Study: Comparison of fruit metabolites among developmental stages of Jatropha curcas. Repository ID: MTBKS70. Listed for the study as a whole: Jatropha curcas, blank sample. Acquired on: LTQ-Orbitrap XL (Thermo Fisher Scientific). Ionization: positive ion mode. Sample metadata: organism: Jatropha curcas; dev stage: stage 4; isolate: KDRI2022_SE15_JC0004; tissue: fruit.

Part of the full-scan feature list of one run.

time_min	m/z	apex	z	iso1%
9.65	814.283	4.8e4	-	-
9.68	173.056	3.8e5	-	-
9.68	206.102	2.2e5	-	-
9.68	274.092	1.5e5	-	-
9.68	346.125	1.2e5	-	-
9.68	615.036	1.0e5	-	-
9.68	407.031	9.4e4	-	-
9.68	797.256	6.4e4	-	-
9.68	365.083	5.1e4	-	-
9.68	211.058	4.3e4	-	-
9.68	172.061	4.2e4	-	-
9.71	407.043	4.2e5	1	14
9.71	404.035	4.1e5	2	31
9.71	402.088	3.4e5	1	14
9.71	129.018	2.8e5	-	-
9.71	157.013	2.4e5	-	-
9.71	423.017	2.0e5	-	-
9.71	500.048	1.9e5	2	53
9.71	793.074	1.6e5	1	33
9.71	599.058	1.6e5	1	20
9.71	621.053	1.5e5	1	19
9.71	631.008	1.1e5	1	24
9.71	437.973	1.1e5	-	-
9.71	206.012	8.4e4	-	-
9.71	786.143	7.7e4	-	-
9.71	807.063	7.4e4	-	-
9.71	817.032	6.7e4	-	-
9.71	321.093	6.6e4	-	-
9.71	253.092	6.0e4	-	-
9.71	791.085	5.9e4	-	-
9.71	596.062	5.3e4	-	-
9.71	703.092	4.9e4	-	-
9.71	985.102	4.8e4	-	-
9.71	577.089	4.7e4	-	-
9.71	534.936	4.5e4	-	-
9.74	1101.696	3.6e5	-	-
9.74	188.092	2.8e5	1	10
9.74	438.981	2.7e5	1	11
9.74	394.171	7.3e4	-	-
9.74	139.003	7.1e4	-	-
9.74	429.026	5.7e4	-	-
9.77	212.008	2.7e5	-	-
9.77	210.057	1.6e5	-	-
9.77	906.429	1.2e5	2	104
9.77	235.176	8.2e4	-	-
9.80	204.019	4.9e4	-	-
9.83	612.608	9.5e4	-	-
9.83	145.513	9.5e4	-	-
9.83	383.145	6.9e4	-	-
9.83	236.999	6.7e4	-	-
9.83	612.942	4.7e4	-	-
9.86	309.022	1.5e5	-	-
9.86	397.056	8.0e4	-	-
9.86	300.119	5.8e4	-	-
9.86	351.014	5.8e4	-	-
9.89	177.034	3.7e5	-	-
9.89	351.050	4.3e4	-	-
9.92	391.284	2.9e5	-	-
9.92	207.134	1.3e5	-	-
9.92	369.187	7.4e4	-	-
9.92	236.077	4.3e4	-	-
9.96	235.176	5.4e4	-	-
9.96	158.081	4.6e4	-	-
9.99	553.596	6.0e4	-	-
10.02	177.034	4.2e5	-	-
10.02	127.039	3.0e5	-	-
10.02	221.024	7.7e4	-	-
10.02	392.040	5.5e4	-	-
10.02	256.139	4.9e4	-	-
10.06	137.060	1.0e5	-	-
10.09	154.086	5.0e5	1	10
10.09	259.092	1.2e5	-	-
10.09	246.019	6.2e4	-	-
10.12	137.060	1.5e5	-	-
10.12	234.061	8.3e4	-	-
10.12	235.175	6.4e4	-	-
10.12	206.045	5.7e4	-	-
10.15	224.055	3.3e5	1	10
10.15	403.135	1.9e5	1	18
10.15	386.108	1.9e5	1	22
10.15	215.139	1.2e5	-	-
10.15	102.013	6.0e4	-	-
10.15	424.064	4.9e4	-	-
10.15	342.300	4.8e4	-	-
10.15	548.597	4.7e4	3	76
10.18	251.034	7.0e4	-	-
10.22	357.045	1.1e5	1	14
10.25	551.351	2.0e5	-	-
10.25	411.700	6.3e4	-	-
10.28	174.076	2.1e5	-	-
10.28	201.993	1.3e5	-	-
10.28	204.992	4.6e4	-	-
10.31	186.076	9.9e4	-	-
10.31	170.081	9.5e4	-	-
10.31	176.055	8.9e4	-	-
10.31	392.288	8.5e4	-	-
10.35	188.092	3.4e5	1	5
10.35	206.102	3.1e5	1	8
10.35	141.959	1.2e5	-	-
10.35	219.134	7.2e4	-	-
